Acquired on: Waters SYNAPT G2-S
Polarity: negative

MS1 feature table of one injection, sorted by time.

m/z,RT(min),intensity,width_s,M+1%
307.855,13.62,1.1e3,36,-
263.864,13.62,1.1e3,28,-
482.809,13.62,1.0e3,25,-
149.907,13.62,1.0e3,48,-
218.868,13.62,1.0e3,28,-
149.994,13.62,8.5e2,25,-
537.766,13.62,7.7e2,25,-
469.780,13.62,6.9e2,28,-
137.899,13.62,6.6e2,20,-
231.871,13.62,5.3e2,28,-
340.834,13.62,4.5e2,23,-
391.842,13.62,4.2e2,51,-
498.781,13.62,3.6e2,23,-
452.811,13.62,3.5e2,31,-
369.859,13.62,3.2e2,28,-
197.902,13.62,2.7e2,36,-
456.789,13.62,2.6e2,39,-
147.935,13.62,2.5e2,28,-
542.785,13.62,1.8e2,31,-
206.973,13.70,9.6e2,36,-
395.780,13.70,8.6e2,23,-
233.930,13.70,8.5e2,36,-
196.914,13.70,5.0e2,25,-
354.833,13.70,4.7e2,28,-
231.930,13.70,4.7e2,31,-
152.922,13.70,4.1e2,44,-
221.876,13.70,4.1e2,31,-
227.896,13.70,3.1e2,28,-
496.781,13.70,2.7e2,20,-
324.857,13.70,2.3e2,36,-
591.722,13.70,2.3e2,39,-
426.800,13.70,2.3e2,28,-
247.893,13.70,2.2e2,28,-
438.783,13.70,2.1e2,39,-
174.878,13.70,2.1e2,20,-
330.874,13.70,1.8e2,52,-
488.827,13.76,1.2e3,31,37
163.941,13.76,7.6e2,43,-
294.830,13.76,7.3e2,40,-
291.882,13.76,6.8e2,69,-
117.936,13.76,6.0e2,23,-
418.844,13.76,4.9e2,39,-
531.754,13.76,4.0e2,20,-
463.766,13.76,3.9e2,28,-
439.888,13.76,3.8e2,28,-
407.814,13.76,3.5e2,44,-
394.889,13.76,3.4e2,20,-
550.799,13.76,3.2e2,28,-
197.910,13.76,2.8e2,52,-
264.872,13.76,2.8e2,28,-
312.839,13.76,2.3e2,28,-
164.895,13.76,2.2e2,16,-
507.773,13.76,1.6e2,43,-
146.932,13.82,8.5e2,31,-
237.907,13.82,7.5e2,52,-
161.925,13.82,7.2e2,67,-
556.814,13.82,5.8e2,39,-
339.864,13.82,5.7e2,64,-
241.900,13.82,4.6e2,48,-
388.800,13.82,4.6e2,43,-
346.841,13.82,3.9e2,36,-
574.757,13.82,3.6e2,31,-
260.862,13.82,3.5e2,28,-
595.697,13.82,3.3e2,23,-
550.791,13.82,3.2e2,48,-
205.935,13.82,3.0e2,39,-
422.821,13.82,2.7e2,59,-
190.873,13.82,2.6e2,24,-
603.757,13.82,2.5e2,15,-
250.840,13.82,2.5e2,28,-
543.786,13.82,2.4e2,20,-
399.853,13.82,2.0e2,20,-
237.925,13.90,2.9e2,24,-
148.900,13.90,2.9e2,64,-
349.852,13.90,2.3e2,43,-
384.826,13.90,2.0e2,31,-
559.785,13.90,1.6e2,36,-
514.783,13.90,1.5e2,33,-
520.797,13.90,1.2e2,15,-
492.802,13.95,7.5e2,56,-
271.874,13.95,5.9e2,75,-
433.875,13.95,3.8e2,51,-
582.772,13.95,2.9e2,24,-
673.742,13.95,2.3e2,33,-
650.760,13.95,2.3e2,43,-
428.796,14.03,3.9e2,56,-
624.800,14.03,3.4e2,48,-
227.885,14.03,2.6e2,49,-
178.977,14.03,2.5e2,36,-
592.731,14.03,2.2e2,31,-
423.814,14.03,1.5e2,47,-
208.934,14.03,1.4e2,33,-
576.759,14.09,1.7e2,48,-
575.791,14.17,2.3e2,44,-
686.772,14.17,1.3e2,39,-
469.819,14.17,1.2e2,24,-
211.908,14.22,7.7e2,36,-
443.831,14.22,2.3e2,52,-
412.974,14.28,2.3e2,15,-
228.893,14.28,2.1e2,31,-
234.872,14.28,2.0e2,31,-
495.843,14.36,2.3e2,36,-
316.886,14.42,1.8e2,23,-
240.912,14.50,3.6e2,31,-
650.866,14.50,1.4e2,31,-
481.822,14.63,1.3e2,23,-
